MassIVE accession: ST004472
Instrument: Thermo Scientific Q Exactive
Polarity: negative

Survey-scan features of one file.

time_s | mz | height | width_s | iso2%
942 | 141.070 | 7.1e4 | 9 | -
942 | 121.944 | 1.1e4 | 77 | -
943 | 279.000 | 5.0e4 | 20 | -
943 | 147.963 | 3.2e4 | 70 | -
943 | 183.984 | 3.1e4 | 71 | -
943 | 119.059 | 1.2e4 | 14 | -
943 | 141.030 | 9.8e3 | 10 | -
943 | 225.994 | 2.7e4 | 80 | -
943 | 220.913 | 8.8e3 | 6 | -
943 | 265.987 | 8.5e3 | 48 | -
944 | 219.007 | 8.6e3 | 7 | -
945 | 154.940 | 3.2e4 | 22 | -
945 | 339.927 | 1.2e4 | 43 | -
945 | 137.940 | 8.5e3 | 16 | -
945 | 181.947 | 7.5e3 | 7 | -
945 | 140.963 | 6.8e4 | 14 | -
945 | 148.970 | 5.4e4 | 71 | -
945 | 74.988 | 2.1e4 | 23 | -
945 | 126.859 | 2.0e4 | 22 | -
945 | 189.900 | 8.2e3 | 9 | -
946 | 262.955 | 9.7e3 | 37 | -
946 | 392.907 | 8.9e3 | 22 | -
947 | 100.010 | 1.0e4 | 30 | -
947 | 74.024 | 2.0e4 | 43 | -
947 | 108.045 | 8.2e3 | 13 | -
948 | 156.998 | 7.5e4 | 7 | -
948 | 106.024 | 1.4e4 | 14 | -
948 | 116.969 | 1.2e4 | 13 | -
949 | 226.145 | 8.5e3 | 7 | -
949 | 390.000 | 8.2e3 | 41 | -
950 | 78.967 | 9.1e3 | 11 | -
951 | 124.984 | 5.9e4 | 65 | -
951 | 75.029 | 1.9e4 | 7 | -
952 | 146.909 | 4.9e4 | 7 | -
952 | 111.009 | 8.6e3 | 8 | -
952 | 258.921 | 8.4e3 | 9 | -
953 | 156.998 | 7.5e4 | 5 | -
953 | 233.978 | 1.0e4 | 12 | -
953 | 181.947 | 8.5e3 | 10 | -
953 | 138.987 | 7.6e3 | 7 | -
953 | 368.006 | 8.5e3 | 44 | -
953 | 145.070 | 8.2e3 | 22 | -
953 | 112.004 | 7.5e3 | 10 | -
954 | 234.158 | 9.0e3 | 14 | -
954 | 362.960 | 8.0e3 | 5 | -
955 | 106.986 | 1.4e4 | 76 | -
955 | 169.123 | 8.2e3 | 14 | -
955 | 141.070 | 7.2e4 | 11 | -
955 | 147.023 | 5.4e4 | 12 | -
955 | 106.024 | 1.8e4 | 37 | -
955 | 236.069 | 1.0e4 | 37 | -
955 | 97.040 | 8.6e3 | 9 | -
956 | 220.913 | 7.9e3 | 8 | -
957 | 111.045 | 1.1e4 | 30 | -
957 | 248.071 | 1.1e4 | 54 | -
957 | 113.035 | 9.6e3 | 21 | -
957 | 84.009 | 8.5e3 | 6 | -
957 | 250.981 | 8.1e3 | 7 | -
957 | 280.004 | 1.3e4 | 67 | -
957 | 141.030 | 1.1e4 | 12 | -
958 | 75.029 | 2.4e4 | 7 | -
958 | 238.949 | 1.0e4 | 36 | -
958 | 425.123 | 9.8e3 | 22 | -
958 | 207.139 | 8.5e3 | 8 | -
958 | 206.942 | 7.9e3 | 18 | -
958 | 182.988 | 1.0e4 | 22 | -
958 | 206.974 | 8.6e3 | 3 | -
959 | 111.009 | 9.5e3 | 12 | -
959 | 164.035 | 8.5e3 | 44 | -
959 | 295.183 | 7.4e3 | 5 | -
960 | 156.998 | 7.6e4 | 8 | -
960 | 105.954 | 1.9e4 | 23 | -
960 | 95.010 | 1.9e4 | 4 | -
960 | 162.940 | 9.0e3 | 13 | -
960 | 358.946 | 8.3e3 | 7 | -
960 | 141.070 | 7.1e4 | 4 | -
960 | 155.064 | 2.9e4 | 4 | -
960 | 75.029 | 2.3e4 | 4 | -
960 | 107.993 | 1.1e4 | 75 | -
962 | 157.994 | 1.1e4 | 10 | -
962 | 321.051 | 9.3e3 | 47 | -
962 | 229.979 | 9.1e3 | 44 | -
962 | 140.963 | 7.1e4 | 12 | -
962 | 74.988 | 2.5e4 | 12 | -
962 | 94.951 | 2.3e4 | 12 | -
962 | 116.888 | 2.2e4 | 12 | -
962 | 126.859 | 2.1e4 | 12 | -
962 | 120.987 | 1.9e4 | 12 | -
962 | 118.969 | 9.4e3 | 32 | -
963 | 237.958 | 1.9e4 | 63 | -
963 | 293.016 | 1.3e4 | 33 | -
963 | 143.915 | 9.0e3 | 19 | -
964 | 183.037 | 1.3e4 | 55 | -
964 | 254.140 | 9.1e3 | 17 | -
964 | 141.070 | 6.3e4 | 7 | -
964 | 146.909 | 5.3e4 | 12 | -
965 | 147.022 | 3.4e4 | 5 | -
965 | 258.921 | 9.8e3 | 34 | -
965 | 123.048 | 8.0e3 | 12 | -
966 | 121.014 | 3.3e4 | 5 | -
